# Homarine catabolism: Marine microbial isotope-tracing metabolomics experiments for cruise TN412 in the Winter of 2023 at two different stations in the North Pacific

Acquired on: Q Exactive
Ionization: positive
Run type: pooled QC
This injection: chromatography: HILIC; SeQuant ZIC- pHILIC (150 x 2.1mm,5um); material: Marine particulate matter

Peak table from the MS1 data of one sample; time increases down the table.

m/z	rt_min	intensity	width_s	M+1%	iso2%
152.074	12.64	2.4e5	9	-	-
135.067	12.64	2.4e5	11	-	-
88.058	12.64	2.3e5	10	-	-
339.345	12.64	1.6e5	286	-	-
80.050	12.64	9.5e4	106	-	-
276.167	12.64	9.2e4	11	-	-
317.083	12.64	7.3e4	8	-	-
271.997	12.64	6.6e4	13	-	-
212.074	12.64	6.2e4	32	-	-
85.029	12.64	6.1e4	10	-	-
106.069	12.64	6.1e4	8	-	-
361.059	12.64	5.8e4	9	-	-
297.976	12.64	3.7e4	12	-	-
88.052	12.64	3.5e4	7	-	-
355.043	12.64	3.5e4	9	-	-
101.035	12.64	3.0e4	24	-	-
89.055	12.66	2.5e5	8	-	-
233.038	12.66	2.4e5	12	-	-
153.071	12.66	1.9e5	9	-	-
85.042	12.66	1.8e5	9	-	-
250.051	12.66	1.8e5	14	-	-
91.055	12.66	1.2e5	310	-	-
218.150	12.66	1.1e5	15	-	-
252.083	12.66	9.9e4	9	-	-
398.042	12.66	6.9e4	18	-	-
103.052	12.66	6.5e4	8	-	-
107.066	12.66	5.3e4	9	-	-
252.108	12.66	5.0e4	10	-	-
134.063	12.66	5.0e4	10	-	-
131.034	12.66	4.4e4	12	-	-
135.061	12.66	3.9e4	9	-	-
313.144	12.66	3.4e4	9	-	-
365.106	12.67	2.8e5	14	12	-
198.085	12.67	2.3e5	8	-	-
232.004	12.67	2.1e5	13	-	-
527.159	12.67	1.2e5	11	-	-
249.016	12.67	6.7e4	12	-	-
247.982	12.67	6.5e4	13	-	-
171.077	12.67	6.4e4	12	-	-
333.188	12.67	3.9e4	13	-	-
284.197	12.67	3.9e4	24	-	-
213.054	12.67	3.7e4	9	-	-
177.106	12.67	3.5e4	9	-	-
113.071	12.69	1.0e5	19	-	-
259.031	12.69	8.0e4	10	-	-
86.052	12.69	5.7e4	10	-	-
159.077	12.71	3.6e5	11	8	-
94.546	12.71	6.4e4	11	-	-
235.036	12.71	3.2e4	12	-	-
60.058	12.74	4.8e4	8	-	-
399.145	12.75	1.5e5	15	-	-
236.113	12.75	1.3e5	12	13	-
522.203	12.75	3.8e4	18	-	-
538.198	12.75	3.1e4	12	-	-
167.047	12.75	3.1e4	58	-	-
341.051	12.77	3.6e5	10	10	6
363.021	12.77	9.3e4	8	24	-
403.013	12.77	8.4e4	10	30	-
341.039	12.77	8.3e4	10	-	-
164.074	12.77	4.5e4	10	-	-
363.033	12.78	1.9e5	12	16	-
382.065	12.78	6.9e4	10	-	-
124.004	12.78	5.6e4	25	-	-
385.015	12.78	5.1e4	10	-	-
270.148	12.78	4.4e4	8	-	-
378.998	12.78	4.4e4	10	-	-
91.030	12.78	4.2e4	22	-	-
262.051	12.78	3.9e4	7	-	-
112.051	12.78	3.6e4	6	-	-
161.129	12.80	6.3e4	22	-	-
319.069	12.80	5.9e4	10	-	-
98.061	12.80	4.4e4	13	-	-
424.995	12.80	3.9e4	8	-	-
144.066	12.82	1.5e5	9	-	-
95.050	12.82	1.0e5	20	-	-
206.055	12.82	8.0e4	16	-	-
116.017	12.82	7.7e4	22	-	-
338.091	12.82	5.9e4	9	-	-
400.148	12.82	3.9e4	8	-	-
96.089	12.83	1.7e5	242	-	-
102.022	12.83	7.5e4	143	-	-
219.098	12.86	4.3e4	19	-	-
116.035	12.88	3.5e4	11	-	-
88.040	12.89	8.3e4	9	-	-
197.041	12.89	3.7e4	10	-	-
268.250	12.89	3.1e4	59	-	-
264.090	12.89	3.1e4	9	-	-
135.042	12.91	3.3e4	8	-	-
178.009	12.92	1.1e5	9	-	-
219.023	12.92	7.7e4	9	-	-
199.991	12.92	6.1e4	9	-	-
323.953	12.92	3.3e4	10	-	-
217.989	12.94	9.0e4	8	-	-
93.070	12.94	8.3e4	216	-	-
60.058	12.94	5.7e4	18	-	-
94.546	12.94	4.4e4	13	-	-
257.981	12.94	3.2e4	12	-	-
360.150	13.00	9.1e4	29	-	-
245.113	13.02	3.5e4	19	-	-
201.035	13.03	1.5e5	16	-	-
